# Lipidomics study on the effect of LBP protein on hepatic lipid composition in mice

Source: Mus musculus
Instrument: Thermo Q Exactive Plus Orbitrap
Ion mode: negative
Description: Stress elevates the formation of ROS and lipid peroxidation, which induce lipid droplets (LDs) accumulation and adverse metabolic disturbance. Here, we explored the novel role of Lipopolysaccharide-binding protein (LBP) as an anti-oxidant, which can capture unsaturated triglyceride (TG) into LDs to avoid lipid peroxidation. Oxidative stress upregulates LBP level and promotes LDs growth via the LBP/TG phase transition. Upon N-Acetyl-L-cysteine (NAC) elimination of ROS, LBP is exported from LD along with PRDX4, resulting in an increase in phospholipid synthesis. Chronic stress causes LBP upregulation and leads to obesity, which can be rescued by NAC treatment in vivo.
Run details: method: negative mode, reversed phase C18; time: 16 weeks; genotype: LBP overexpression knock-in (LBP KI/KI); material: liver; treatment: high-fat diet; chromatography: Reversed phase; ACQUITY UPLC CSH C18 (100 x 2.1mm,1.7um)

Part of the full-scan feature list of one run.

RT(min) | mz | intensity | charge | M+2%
0.69 | 505.833 | 3.5e4 | - | -
0.74 | 262.878 | 4.4e4 | - | -
0.74 | 214.992 | 4.2e4 | - | -
0.74 | 327.252 | 4.0e4 | - | -
0.85 | 213.054 | 2.6e5 | - | -
0.85 | 260.770 | 2.5e5 | - | -
1.04 | 370.086 | 2.1e5 | - | -
1.06 | 224.997 | 2.4e5 | - | -
1.08 | 432.854 | 2.7e5 | - | -
1.08 | 520.906 | 1.5e5 | - | -
1.08 | 443.876 | 1.4e5 | - | -
1.08 | 436.945 | 1.3e5 | - | -
1.10 | 448.828 | 2.7e5 | - | -
1.10 | 544.867 | 2.3e5 | - | -
1.10 | 380.841 | 2.3e5 | - | -
1.10 | 500.841 | 2.0e5 | - | -
1.10 | 273.048 | 1.7e5 | - | -
1.10 | 368.958 | 1.5e5 | - | -
1.10 | 717.085 | 1.4e5 | - | -
1.10 | 634.774 | 1.0e5 | - | -
1.13 | 296.880 | 2.7e5 | - | -
1.13 | 476.880 | 2.7e5 | - | -
1.13 | 516.815 | 2.4e5 | - | -
1.13 | 340.906 | 2.3e5 | - | -
1.13 | 257.138 | 2.1e5 | - | -
1.13 | 424.867 | 2.0e5 | - | -
1.13 | 604.868 | 1.3e5 | - | -
1.13 | 241.143 | 1.1e5 | - | -
1.15 | 644.803 | 1.7e5 | - | -
1.15 | 452.919 | 1.6e5 | - | -
1.15 | 616.750 | 1.6e5 | - | -
1.15 | 600.777 | 1.5e5 | - | -
1.15 | 464.802 | 1.3e5 | - | -
1.15 | 684.737 | 9.5e4 | - | -
1.15 | 213.148 | 9.0e4 | - | -
1.15 | 270.878 | 8.3e4 | - | -
1.15 | 602.775 | 7.4e4 | - | -
1.15 | 795.177 | 6.6e4 | - | -
1.15 | 338.864 | 6.1e4 | - | -
1.15 | 720.733 | 5.6e4 | - | -
1.17 | 576.815 | 2.0e5 | - | -
1.17 | 420.248 | 2.0e5 | - | -
1.17 | 628.829 | 1.4e5 | - | -
1.17 | 536.880 | 1.4e5 | - | -
1.17 | 518.814 | 6.6e4 | - | -
1.17 | 286.851 | 6.6e4 | - | -
1.17 | 504.933 | 6.5e4 | - | -
1.17 | 248.923 | 5.8e4 | - | -
1.17 | 618.750 | 5.1e4 | - | -
1.19 | 532.789 | 2.3e5 | - | -
1.19 | 660.776 | 1.3e5 | - | -
1.19 | 548.763 | 1.1e5 | - | -
1.19 | 494.852 | 8.8e4 | - | -
1.19 | 468.893 | 7.8e4 | - | -
1.19 | 219.085 | 6.9e4 | - | -
1.19 | 298.878 | 6.7e4 | - | -
1.19 | 630.827 | 6.6e4 | - | -
1.19 | 284.997 | 5.1e4 | - | -
1.19 | 214.950 | 5.0e4 | - | -
1.19 | 632.724 | 4.8e4 | - | -
1.19 | 677.151 | 4.3e4 | - | -
1.22 | 374.242 | 1.0e5 | - | -
1.22 | 676.750 | 6.0e4 | - | -
1.24 | 236.104 | 1.5e5 | - | -
1.24 | 221.153 | 1.2e5 | - | -
1.24 | 700.711 | 6.4e4 | - | -
1.24 | 240.131 | 5.1e4 | - | -
1.24 | 231.122 | 4.4e4 | - | -
1.26 | 297.151 | 1.0e5 | - | -
1.26 | 473.236 | 7.8e4 | - | -
1.26 | 480.904 | 3.8e4 | - | -
1.26 | 267.112 | 3.6e4 | - | -
1.28 | 510.798 | 5.2e4 | - | -
1.28 | 548.892 | 4.7e4 | - | -
1.28 | 377.135 | 3.5e4 | - | -
1.30 | 622.811 | 5.8e4 | - | -
1.30 | 390.237 | 4.8e4 | - | -
1.30 | 662.746 | 3.9e4 | - | -
1.30 | 554.823 | 3.5e4 | - | -
1.33 | 470.863 | 7.1e4 | - | -
1.33 | 322.164 | 4.8e4 | - | -
1.33 | 578.786 | 4.7e4 | - | -
1.33 | 254.891 | 4.6e4 | - | -
1.33 | 599.060 | 3.8e4 | - | -
1.33 | 231.966 | 3.7e4 | - | -
1.35 | 666.056 | 1.6e5 | 1 | -
1.35 | 454.889 | 1.2e5 | - | -
1.35 | 538.851 | 6.6e4 | - | -
1.35 | 297.205 | 5.2e4 | - | -
1.35 | 498.916 | 4.8e4 | - | -
1.35 | 606.838 | 4.7e4 | - | -
1.35 | 855.194 | 4.6e4 | - | -
1.35 | 286.863 | 3.9e4 | - | -
1.37 | 221.010 | 2.0e5 | - | -
1.37 | 703.247 | 1.8e5 | 1 | -
1.37 | 555.270 | 1.3e5 | - | -
1.37 | 622.295 | 5.7e4 | - | -
1.37 | 223.006 | 5.5e4 | - | -
1.37 | 643.286 | 5.3e4 | - | -
1.37 | 787.207 | 5.2e4 | - | -
1.37 | 267.961 | 4.4e4 | - | -
1.39 | 426.837 | 1.3e5 | - | -
1.39 | 386.903 | 7.3e4 | - | -
1.39 | 546.271 | 5.5e4 | - | -
1.39 | 562.812 | 5.4e4 | - | -
1.39 | 582.877 | 4.4e4 | - | -
1.39 | 358.849 | 3.8e4 | - | -
1.39 | 340.896 | 3.6e4 | - | -
1.41 | 569.269 | 1.9e5 | 1 | -
1.41 | 531.269 | 1.2e5 | 1 | -
1.41 | 771.233 | 6.7e4 | - | -
1.41 | 582.221 | 6.3e4 | - | -
1.41 | 344.030 | 4.8e4 | - | -
1.41 | 217.050 | 3.9e4 | - | -
1.41 | 335.949 | 3.6e4 | - | -
1.44 | 687.273 | 1.6e5 | 1 | -
1.44 | 595.286 | 1.4e5 | 1 | -
1.44 | 586.312 | 6.9e4 | - | -
1.44 | 494.824 | 6.0e4 | - | -
1.44 | 546.838 | 5.1e4 | - | -
1.44 | 566.247 | 4.8e4 | - | -
1.44 | 249.148 | 4.7e4 | - | -
1.44 | 522.259 | 3.7e4 | - | -
1.46 | 302.941 | 7.6e4 | - | -
1.46 | 342.876 | 7.4e4 | - | -
1.46 | 481.255 | 4.1e4 | - | -
1.46 | 650.208 | 3.6e4 | - | -
1.48 | 386.234 | 8.7e4 | - | -
1.48 | 522.877 | 7.6e4 | - | -
1.48 | 266.074 | 7.4e4 | - | -
1.48 | 498.259 | 4.7e4 | - | -
1.50 | 562.312 | 2.0e5 | 1 | -
1.52 | 410.863 | 1.4e5 | - | -
1.52 | 370.929 | 8.6e4 | - | -
1.52 | 536.297 | 6.2e4 | - | -
1.52 | 330.994 | 6.1e4 | - | -
1.52 | 271.190 | 5.5e4 | - | -
1.52 | 207.101 | 3.6e4 | - | -
1.55 | 696.288 | 2.0e5 | 1 | -
1.55 | 263.007 | 1.1e5 | - | -
1.55 | 656.353 | 1.1e5 | - | -
1.55 | 748.301 | 7.0e4 | - | -
1.55 | 478.850 | 6.1e4 | - | -
1.55 | 251.987 | 5.9e4 | - | -
1.55 | 215.024 | 5.5e4 | - | -
1.55 | 208.952 | 5.3e4 | - | -
1.55 | 281.035 | 5.2e4 | - | -
1.55 | 740.313 | 4.7e4 | - | -
1.55 | 474.259 | 4.1e4 | - | -
1.57 | 680.314 | 2.7e5 | 1 | -
1.57 | 512.296 | 1.4e5 | 1 | -
1.57 | 214.998 | 1.1e5 | - | -
1.57 | 764.275 | 1.0e5 | - | -
1.57 | 438.915 | 9.7e4 | - | -
1.57 | 269.078 | 7.2e4 | - | -
1.57 | 602.299 | 6.3e4 | - | -
1.57 | 676.223 | 6.2e4 | - | -
1.57 | 742.284 | 5.6e4 | - | -
1.57 | 228.159 | 4.1e4 | - | -
1.57 | 349.873 | 3.7e4 | - | -
1.59 | 632.353 | 1.5e5 | - | -
1.59 | 740.275 | 1.5e5 | - | -
1.59 | 557.285 | 9.4e4 | - | -
1.59 | 608.237 | 8.7e4 | - | -
1.59 | 229.951 | 6.4e4 | - | -
1.59 | 272.230 | 4.8e4 | - | -
1.59 | 784.301 | 3.9e4 | - | -
1.59 | 203.012 | 3.8e4 | - | -
1.61 | 592.262 | 2.4e5 | 1 | -
1.61 | 533.285 | 1.2e5 | - | -
1.61 | 552.307 | 8.6e4 | - | -
1.61 | 267.195 | 6.6e4 | - | -
1.61 | 660.250 | 5.8e4 | - | -
1.61 | 270.889 | 4.2e4 | - | -
1.61 | 229.013 | 3.8e4 | - | -
1.61 | 253.106 | 3.6e4 | - | -
1.64 | 528.306 | 1.9e5 | 1 | -
1.64 | 552.270 | 1.3e5 | 1 | -
1.64 | 291.158 | 5.7e4 | - | -
1.64 | 421.296 | 4.8e4 | - | -
1.64 | 379.266 | 4.8e4 | - | -
1.64 | 215.986 | 4.6e4 | - | -
1.66 | 672.288 | 2.4e5 | 1 | 22
1.66 | 718.284 | 1.2e5 | - | -
1.66 | 578.299 | 1.1e5 | - | -
1.66 | 784.262 | 7.1e4 | - | -
1.66 | 633.357 | 6.4e4 | - | -
1.66 | 741.279 | 3.9e4 | - | -
1.66 | 262.136 | 3.6e4 | - | -
1.66 | 556.297 | 3.5e4 | - | -
1.68 | 608.354 | 1.9e5 | 1 | -
1.68 | 636.250 | 1.4e5 | - | -
1.68 | 303.231 | 6.9e4 | - | -
1.68 | 720.211 | 6.7e4 | - | -
1.68 | 606.299 | 6.0e4 | - | -
1.68 | 328.056 | 5.7e4 | - | -
1.68 | 478.290 | 5.3e4 | - | -
1.68 | 654.232 | 5.1e4 | - | -
1.68 | 319.226 | 4.8e4 | - | -
1.68 | 341.267 | 4.8e4 | - | -
